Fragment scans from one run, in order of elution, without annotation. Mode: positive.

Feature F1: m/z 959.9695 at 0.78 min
ProductMz|relative abundance
959.9723|100
339.9281|14
611.6369|11
397.0531|11
693.9586|10
590.8096|9
957.9082|9
561.9375|9
825.9733|8
733.9792|8
489.9237|7
691.9711|7
476.9255|7
520.0289|7
920.4708|7
957.9869|7
398.1377|6
956.1567|5
713.9651|4
471.5759|4

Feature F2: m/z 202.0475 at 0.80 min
ProductMz|relative abundance
202.0489|100
173.1373|15
159.9672|13
83.0413|10
162.0421|10
97.9661|10
185.0192|10
115.9784|9
160.9763|9
180.0181|8
143.0139|5
177.9832|4
173.1169|4

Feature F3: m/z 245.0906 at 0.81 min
ProductMz|relative abundance
203.0320|100
181.0943|39
204.0312|19
182.1101|16
162.9894|13
207.1254|13

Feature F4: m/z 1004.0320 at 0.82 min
ProductMz|relative abundance
943.9940|100
944.9669|34
401.0252|14
753.6486|13
770.6936|11
944.8210|11
612.5798|10
993.9198|10
83.0247|9
600.9203|9
825.9791|9
398.1202|8
453.9391|8
943.8853|8
621.8962|7
298.9154|6
949.3474|6
679.9834|5
945.9896|5
488.9776|4
945.5446|4

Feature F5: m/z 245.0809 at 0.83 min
ProductMz|relative abundance
203.0389|100
181.1008|27
163.0218|17
157.0950|14
200.0981|13

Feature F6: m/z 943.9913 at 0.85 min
ProductMz|relative abundance
943.9879|100
604.7386|7
718.9337|6
533.2264|6
694.9407|4
408.7282|2
657.8441|2

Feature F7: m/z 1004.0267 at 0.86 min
ProductMz|relative abundance
943.9956|100
944.9823|25
453.9587|9
590.8677|8
443.5270|8
943.0019|7
943.9064|7
946.0443|7
943.6801|6
822.4100|5
902.9874|5
943.7574|5
566.7711|5
614.2249|5
947.0150|4
496.9444|4
945.9996|3
949.8852|3
447.1021|2

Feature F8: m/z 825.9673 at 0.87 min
ProductMz|relative abundance
825.9626|100
693.9455|16
263.8958|15
337.8965|11
695.9537|11
581.9356|11
268.8881|10
694.9457|10
311.9150|9
245.8994|9
247.9273|9
411.9318|9
582.9363|9
323.2189|9
357.8985|9
447.9156|8
169.9561|8
189.0827|8
539.8923|8
320.9189|7
427.8999|7
789.9951|7

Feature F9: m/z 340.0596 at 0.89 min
ProductMz|relative abundance
340.0582|100
244.1291|16
269.8405|13
303.0729|8
157.1064|5

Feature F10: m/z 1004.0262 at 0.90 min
ProductMz|relative abundance
943.9855|100
944.9818|24
943.8739|19
717.9113|8
496.7829|7
946.0098|7
964.4269|6
944.2167|6
826.9511|6
481.0998|5
654.7557|5
567.8809|5
545.8234|4
543.9446|3
684.4954|3
944.4824|3
486.0720|3
723.1882|2
875.3246|2

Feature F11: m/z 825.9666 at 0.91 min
ProductMz|relative abundance
825.9658|100
245.8904|11
469.9222|7
337.8948|7
581.9366|7
321.9352|5
229.9105|4
478.1007|4
583.9091|4
286.8960|4
678.0822|4
228.9140|4
430.9602|4
449.9100|4
263.9147|4
227.9390|3
359.9120|3
471.1705|3
545.9963|3
584.9075|3
245.9375|3
579.9402|3

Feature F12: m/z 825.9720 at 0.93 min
ProductMz|relative abundance
825.9701|100
693.9543|13
245.8940|9
581.9267|7
246.9230|5
337.9041|5
321.9250|5
300.9236|5
250.9136|4
259.9456|4
559.9329|4
438.1723|4
582.9401|4
266.8919|4
307.9019|4
696.8978|4
232.9214|4
345.9956|3
469.1260|3
288.0061|3
264.8783|3
348.9690|3

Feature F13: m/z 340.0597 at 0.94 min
ProductMz|relative abundance
340.0631|100
140.1421|21
283.1875|18
238.0484|15
230.0131|14
226.0553|10
293.9397|6
163.1187|6

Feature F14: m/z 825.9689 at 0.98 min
ProductMz|relative abundance
825.9684|100
693.9496|23
581.9373|10
469.9111|8
337.8985|7
355.9131|7
583.9235|7
263.0042|6
449.9079|5
431.9544|5
266.8862|5
577.9697|5
245.8909|4
331.9828|4
447.9275|4
451.9097|4
561.8646|4
206.1104|4
229.9317|4
306.9030|4
543.9592|4
559.9340|4

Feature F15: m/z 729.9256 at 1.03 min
ProductMz|relative abundance
729.9172|100
263.9065|11
616.9099|11
600.8994|11
357.9240|10
368.8152|10
279.8783|9
274.9254|9
317.9242|9
259.8705|9
374.8559|8
411.8828|8
245.9021|8
282.8439|7
487.8844|7
299.9282|7
297.8806|7
485.8438|7
581.9377|6
599.8359|6
278.8708|6
315.9011|6

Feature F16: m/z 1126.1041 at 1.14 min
ProductMz|relative abundance
205.0979|100
922.0054|50
188.0685|45
206.0974|18
189.0751|15
944.0488|8
545.9545|8
190.0749|7
924.0644|7
784.2833|7
159.0816|6
234.9952|6
923.0229|6
205.8366|5
203.0360|4
632.8373|4
789.9885|4
466.7721|3
677.9677|3
196.0332|3
599.5081|3
738.4803|3

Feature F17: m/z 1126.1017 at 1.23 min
ProductMz|relative abundance
205.0978|100
188.0701|69
921.9932|35
206.1009|15
207.1031|10
189.0753|10
923.0345|10
159.0961|7
1028.9418|6
82.0110|5
245.9335|5
689.9807|5
790.0916|5
320.9227|5
297.9338|5
789.9768|5
803.8075|5
890.8980|5
1080.9568|5
563.0510|4
734.9442|4
921.8690|4

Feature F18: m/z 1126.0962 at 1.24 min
ProductMz|relative abundance
205.0951|100
188.0724|39
922.0085|22
206.0993|16
923.0059|7
789.9843|6
207.1161|5
144.0869|4
203.0877|3
320.9079|3
189.0758|3
227.0857|3
620.9030|3
751.1080|3
408.8116|3
433.9607|3
477.0257|3
633.0101|3
206.0712|3
170.0608|2
209.0966|2
413.9535|2

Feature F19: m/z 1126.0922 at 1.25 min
ProductMz|relative abundance
205.0963|100
188.0683|33
922.0060|21
206.1011|17
189.0745|7
207.0931|7
922.9950|5
159.0922|5
790.9903|4
208.0868|4
546.9488|4
130.0648|3
677.9882|3
742.7313|3
190.0726|3
740.0340|2
859.7399|2
591.0726|2
250.0614|2

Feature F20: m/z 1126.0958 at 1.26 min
ProductMz|relative abundance
205.0958|100
188.0712|72
922.0075|31
206.0996|18
923.0127|8
189.0729|8
375.4406|5
208.0961|4
205.1699|4
188.8793|4
205.0475|4
605.3308|4
202.2166|4
170.0672|3
943.9897|3
945.0131|3
159.0815|3
924.0259|3
146.0613|3
177.9441|3
429.9478|3
451.9432|3

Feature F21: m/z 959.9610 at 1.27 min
ProductMz|relative abundance
959.9687|100
958.0031|43
941.0063|14
790.0219|13
424.8900|12
206.1008|10
267.0525|10
661.2439|10
713.9707|9
386.9455|9
283.1125|8
826.9585|8
902.0023|8
319.9378|7
398.2021|7
646.6060|7
188.0722|7
826.0188|7
333.0644|6
433.9568|6
882.0020|4
445.0724|4

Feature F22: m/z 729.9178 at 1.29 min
ProductMz|relative abundance
729.9233|100
267.9207|22
254.9262|21
727.9598|17
263.9033|16
351.8552|16
483.8978|15
261.8926|14
485.9128|14
243.9087|13
352.8639|13
471.1707|13
261.8741|12
241.0593|12
580.9312|11
688.9077|11
375.8654|11
469.3359|10
655.0286|8
317.9325|7
315.8930|6
288.9759|6

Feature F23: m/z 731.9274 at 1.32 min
ProductMz|relative abundance
729.9207|100
731.9249|73
364.9023|33
485.8813|33
597.9019|25
163.1088|21
308.8432|20
228.8871|20
382.8712|19
408.8442|19
227.0695|18
253.9160|15
486.9091|15
729.8605|14
469.9268|12
487.9245|12
492.0755|12
611.7620|10
487.8863|9
260.1427|7

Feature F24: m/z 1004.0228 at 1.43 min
ProductMz|relative abundance
943.9928|100
944.9951|18
943.8995|7
281.9232|6
368.9909|6
921.9475|5
966.8004|5
560.8690|5
943.7930|5
530.1580|4
944.8936|4
283.1001|4
918.8912|4
480.7825|4
944.1403|4
235.1130|3
827.9700|3
933.3710|3
901.9915|3
750.8608|3
732.7260|2
851.0939|2

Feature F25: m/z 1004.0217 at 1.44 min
ProductMz|relative abundance
944.0061|100
944.9893|39
253.8693|18
339.1711|13
744.0919|12
943.8983|10
461.8769|10
943.6467|10
884.7931|9
901.9822|8
733.2258|5
944.3244|4
253.9731|3
733.6713|3

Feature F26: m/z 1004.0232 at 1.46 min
ProductMz|relative abundance
943.9896|100
944.9913|31
945.9958|12
943.8762|8
84.0769|5
895.0885|5
657.9784|5
619.9175|4
488.2239|4
845.8860|4
697.0028|4
372.1145|3
882.9822|3
945.0824|3
790.9919|3

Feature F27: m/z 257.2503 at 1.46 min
ProductMz|relative abundance
257.2467|100
101.0594|22
82.9443|18
247.1201|17
178.9970|14

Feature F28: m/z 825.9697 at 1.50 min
ProductMz|relative abundance
825.9666|100
263.9049|4
695.9599|4
657.9738|4
581.9414|4
579.9437|4
264.8846|4
247.8896|4
339.8979|3
470.9069|3
693.9697|3
411.9482|3
459.7838|3
561.9208|3
357.9147|3
693.9008|3
326.9033|2
347.9385|2
460.9460|2
804.8178|2
559.9622|2
689.9957|2

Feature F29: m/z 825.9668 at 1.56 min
ProductMz|relative abundance
825.9603|100
245.8849|7
693.9329|7
581.9207|7
579.9282|7
337.9057|6
263.9014|6
348.9282|6
316.9099|5
561.8400|4
183.9081|4
676.9832|4
469.9075|4
360.8976|4
411.9266|4
561.9245|4
789.9661|4
272.9333|4
583.9272|4
229.9222|4
225.0143|4
250.9051|4

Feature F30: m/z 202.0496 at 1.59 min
ProductMz|relative abundance
202.0469|100
178.9865|11
161.9484|10
184.9643|4

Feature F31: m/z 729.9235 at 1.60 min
ProductMz|relative abundance
729.9171|100
261.8713|21
599.9022|13
597.9233|10
279.8739|10
244.8643|9
259.8721|9
266.8895|8
291.8792|8
299.9253|8
257.8788|7
583.8969|7
282.8574|7
477.9734|6
353.8660|6
469.2419|5
265.8556|5
572.9114|5
161.8576|4
528.9344|4
266.1997|2

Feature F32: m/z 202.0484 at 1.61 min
ProductMz|relative abundance
202.0490|100
114.0342|17
164.9316|7

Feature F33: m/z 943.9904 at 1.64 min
ProductMz|relative abundance
943.9850|100
238.9683|6
454.9361|6
337.1353|5
602.0198|5
283.1066|5
680.2012|4
433.9388|4
456.7735|4
192.9386|3
644.6910|3
576.5441|3
600.0111|3
382.3714|2
683.8833|1
388.4589|1

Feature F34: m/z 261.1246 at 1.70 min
ProductMz|relative abundance
261.1273|100
245.0995|10
175.0975|9
107.0458|7
233.1277|7
233.1130|6
136.0722|6
197.1411|6
202.0573|4
246.0938|3

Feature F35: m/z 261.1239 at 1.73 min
ProductMz|relative abundance
261.1267|100
136.0775|24
203.0390|13
137.0777|12
169.1339|10
201.0657|9
188.0841|9
233.1292|9
157.0357|6
245.0928|6
197.1156|6

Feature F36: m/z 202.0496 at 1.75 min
ProductMz|relative abundance
202.0477|100
184.0448|15
88.0357|13
123.0953|13
182.9603|12
178.9764|8

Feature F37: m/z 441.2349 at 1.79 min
ProductMz|relative abundance
441.2386|100
230.1179|98
169.1376|46
244.1376|37
326.1725|28
197.1227|22
359.2466|17
348.9442|16
425.1880|15
363.0841|13
198.1271|13
213.1583|13
231.1133|13
227.1068|12
130.0492|11
170.1261|11
395.1492|9
230.0849|4
328.3983|4

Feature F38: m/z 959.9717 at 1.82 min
ProductMz|relative abundance
957.9872|100
713.9612|41
959.9808|37
562.8715|33
901.9853|31
417.3001|31
562.9319|26
299.0768|26
238.9659|24
826.9911|24
825.9530|22
312.9890|18
337.2682|18
937.9892|17
341.2376|16
565.9626|15
601.9390|15
248.0024|15
581.9323|15
555.0262|15
689.8803|14
957.7762|13

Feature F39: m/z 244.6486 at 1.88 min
ProductMz|relative abundance
84.0785|100
217.1359|63
115.0714|58
115.0857|41
227.1252|38
129.1108|37
197.1888|31
130.0885|30
203.0304|23
208.0306|20
185.0499|15

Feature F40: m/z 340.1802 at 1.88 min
ProductMz|relative abundance
227.0976|100
197.0330|85
227.1475|85
261.1315|67
266.1352|60
179.0512|59
295.2120|57
186.0828|53
244.1205|45
199.9545|44
163.0972|43
225.0416|43
335.0851|43
147.0842|41
333.1602|38
217.1815|21
252.8786|14

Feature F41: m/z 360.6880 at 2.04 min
ProductMz|relative abundance
116.0709|100
156.0726|28
129.0572|27
245.1261|23
139.0862|22
226.1133|21
221.1371|20
129.0961|20
222.1493|19
234.1282|19
315.0662|19
176.1139|17
218.1354|16
292.1413|16
208.9805|15
316.0538|15
352.2393|14
127.0741|14
309.1689|14
314.0100|14
321.1815|12
333.0571|12

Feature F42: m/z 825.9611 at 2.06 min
ProductMz|relative abundance
825.9686|100
469.9245|15
352.1591|8
581.9404|8
266.8838|7
229.9204|7
263.9142|6
300.9323|6
308.9606|6
233.9599|6
330.0837|6
315.9099|6
252.9036|6
525.9566|5
429.9101|5
467.9393|5
337.9075|5
543.9401|5
245.8905|5
350.9503|5
345.9492|4
355.9110|4

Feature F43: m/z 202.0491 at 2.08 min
ProductMz|relative abundance
202.0486|100
157.0647|11
183.9166|9
178.9609|5

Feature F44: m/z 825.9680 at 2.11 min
ProductMz|relative abundance
825.9726|100
581.9432|11
245.8904|8
246.9181|8
266.8918|7
229.9247|7
694.9368|6
243.9039|6
824.0048|6
475.2060|5
250.8935|5
439.9527|5
693.9505|5
449.8973|5
315.9028|5
615.2818|5
539.9311|5
320.9119|5
307.9048|4
339.8952|4
358.8979|4
817.6973|4

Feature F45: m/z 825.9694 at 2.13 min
ProductMz|relative abundance
825.9676|100
337.8950|11
245.8921|10
469.9244|9
693.9472|9
677.9955|9
252.9304|8
263.9041|8
412.9414|5
287.8949|5
373.9077|5
359.8332|5
185.9067|4
559.9509|4
642.9223|4
583.9370|4
201.9308|4
277.9003|4
319.9404|4
359.9105|4
229.9186|4
247.8854|4

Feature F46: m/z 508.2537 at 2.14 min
ProductMz|relative abundance
508.2521|100
227.1105|24
110.0726|22
419.1992|14
391.2183|9
223.8917|9
263.1703|7
350.1789|7
208.1108|6
156.0765|6
281.0827|5
354.8078|5
167.0862|5
506.2973|5
281.1761|5
393.2126|4
489.0781|4
223.1572|4
505.3393|4
393.2666|2
486.3518|2

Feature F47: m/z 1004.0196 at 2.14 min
ProductMz|relative abundance
943.9765|100
944.9877|20
401.0292|17
554.0703|12
653.7063|12
747.8307|12
412.1722|11
432.1103|10
945.9723|10
782.7443|9
807.0645|8
946.2077|8
687.6971|8
940.4202|6
971.4391|4
869.4664|4
945.8094|4
718.2714|3

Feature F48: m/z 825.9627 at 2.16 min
ProductMz|relative abundance
825.9702|100
337.8985|10
263.8977|9
693.9248|8
228.9122|8
468.0122|7
693.9710|7
689.2140|6
583.9464|6
792.0234|5
431.9541|5
245.8873|5
357.9100|5
418.0384|5
521.1710|5
577.9739|5
414.1560|5
490.9360|5
580.9509|4
581.9011|4
644.9866|4
420.9005|4

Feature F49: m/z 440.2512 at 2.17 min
ProductMz|relative abundance
440.2542|100
212.1024|42
325.1810|31
327.1855|23
343.1941|22
84.0444|22
299.0722|19
403.2274|19
120.0637|18
183.1497|18
273.9695|18
265.0367|17
143.9798|15
131.0418|14
211.1420|13
310.1411|13
230.1067|12
341.8502|6

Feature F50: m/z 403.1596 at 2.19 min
ProductMz|relative abundance
403.1599|100
390.1353|18
241.0892|17
244.1351|14
331.2157|13
183.0196|12
240.9956|11
299.1860|10
200.1379|9
396.2618|9
131.0508|8
147.0770|8
198.1189|7
253.0769|5
328.1658|4
280.2071|4

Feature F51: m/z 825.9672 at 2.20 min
ProductMz|relative abundance
825.9673|100
693.9556|13
582.9443|10
581.9441|9
263.9063|8
229.9242|7
245.8944|7
227.9219|7
357.9020|7
421.9230|6
339.8921|6
262.8795|6
246.9151|5
335.8911|5
265.9154|5
274.9410|5
243.9002|5
442.0934|5
337.9016|5
376.8908|5
237.9473|5
567.3190|5

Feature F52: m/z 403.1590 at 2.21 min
ProductMz|relative abundance
403.1584|100
136.0740|23
149.0497|21
310.2148|16
305.1184|16
217.1217|13
299.2142|13
237.1074|13
303.0837|11
322.1131|11
240.1304|11
264.1302|11
314.1327|10
401.0470|10
401.2418|10
244.1607|9
396.2672|8
234.2935|5

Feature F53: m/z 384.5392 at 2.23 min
ProductMz|relative abundance
217.1173|100
266.1277|78
286.1753|68
314.1707|68
296.1555|66
235.1153|62
110.0702|57
249.1083|56
183.1486|44
363.1812|44
155.0826|41
229.1566|39
208.1146|34
215.1358|31
315.1666|29
248.1135|28
345.1689|25
271.1516|24
197.1327|23
326.0143|22
107.0520|21
189.1261|21

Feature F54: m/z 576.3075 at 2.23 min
ProductMz|relative abundance
314.1692|100
266.1218|60
363.1796|43
235.1211|42
217.1190|36
249.0971|25
350.1456|21
391.1779|21
314.6725|20
315.1790|17
502.2666|17
314.1091|16
316.1785|16
501.2443|15
196.1199|14
322.1844|14
474.2082|14
516.2402|14
476.2248|14
276.1095|13
208.1255|13
234.1316|13

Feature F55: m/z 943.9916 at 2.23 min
ProductMz|relative abundance
943.9849|100
539.6317|17
649.2809|15
940.9899|12
539.1423|12
631.2722|11
942.3498|11
342.9264|10
427.1713|9
359.1998|9
476.7646|8
600.2794|8
411.9342|8
901.9935|8
590.2853|7
688.3033|7
565.9695|7
759.4406|6
545.9770|6
335.7979|5
844.9542|5
887.9221|4

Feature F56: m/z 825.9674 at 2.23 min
ProductMz|relative abundance
825.9631|100
245.8949|18
693.9464|10
582.9035|10
183.9104|8
581.9300|8
248.9211|8
387.9178|7
167.9408|7
583.9097|7
161.0325|6
246.8832|6
492.8853|6
247.8872|5
166.0241|5
695.9806|5
539.0164|5
255.9235|5
257.9250|5
266.8845|5
310.1758|5
359.9030|5

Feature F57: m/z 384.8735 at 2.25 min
ProductMz|relative abundance
266.1251|100
217.1189|97
110.0724|60
235.1187|46
249.1017|45
207.1278|44
101.0670|42
183.1506|39
296.1556|34
199.1102|30
363.1726|28
314.1673|26
318.1612|23
383.2360|23
229.1529|22
215.1419|22
346.1481|22
181.1022|21
211.1425|20
297.1723|18
232.0762|16
155.0788|15

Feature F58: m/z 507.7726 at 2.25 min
ProductMz|relative abundance
314.1721|100
217.1203|56
474.2112|41
345.1791|36
191.0880|31
227.1197|22
129.1049|22
213.1337|22
337.2216|21
479.2481|20
235.1210|20
209.1139|19
346.1597|18
476.2564|18
315.1842|14
363.1708|14
362.2106|13
436.2412|13
499.2650|13
394.7530|8
235.0999|5

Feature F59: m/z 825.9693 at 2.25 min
ProductMz|relative abundance
825.9672|100
263.9064|15
245.8922|15
467.9339|7
335.9045|7
348.9677|7
581.9286|7
357.9133|6
243.9061|6
337.9024|6
582.9485|6
491.1494|6
823.0181|6
733.1548|6
458.1984|5
207.0239|5
315.1963|5
687.2746|5
326.1996|5
268.8849|5
465.9843|5
558.1990|5

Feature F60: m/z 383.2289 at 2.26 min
ProductMz|relative abundance
217.1169|100
266.1275|73
314.1710|44
268.1637|28
110.0716|28
215.1392|25
296.1617|24
363.1797|22
383.2239|20
155.0890|18
235.1200|17
259.1263|17
249.0993|16
331.2141|14
252.1714|12
318.1576|11
183.1534|11
207.1270|11
171.1181|10
286.1653|10
259.0922|10
315.1529|9

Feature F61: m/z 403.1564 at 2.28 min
ProductMz|relative abundance
403.1587|100
287.1891|12
285.1626|12
243.0808|11
356.9804|10
385.1740|9
379.8508|7
364.0874|6
292.1328|5

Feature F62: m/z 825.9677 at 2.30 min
ProductMz|relative abundance
825.9689|100
357.8934|10
378.9323|8
469.9260|8
333.8996|7
236.9632|7
579.9291|7
677.9509|7
339.8962|6
337.8978|6
561.8082|6
582.2085|5
695.9465|5
692.1904|5
228.9076|5
347.1393|5
272.9435|5
571.0503|5
581.1041|5
528.9694|5
396.8915|5
246.9158|4

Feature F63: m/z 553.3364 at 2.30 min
ProductMz|relative abundance
553.3416|100
244.1295|72
211.1512|20
227.0907|19
245.1157|11
513.0625|11
315.9679|9
215.1378|8
159.1091|8
231.1476|8
244.0947|8
310.1834|7
443.2133|7
183.1440|6
244.0773|6
248.9138|5
527.4683|5
264.0771|4
516.1475|3

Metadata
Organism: Staphylococcus aureus
Acquired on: maXis
Preparation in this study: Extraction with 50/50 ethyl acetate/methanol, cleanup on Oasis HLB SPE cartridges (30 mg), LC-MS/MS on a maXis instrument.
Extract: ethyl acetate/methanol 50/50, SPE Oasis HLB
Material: bacterial isolate extract
Clinical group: atopic dermatitis
Project: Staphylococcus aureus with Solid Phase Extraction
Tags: metabolomics, LC-MS
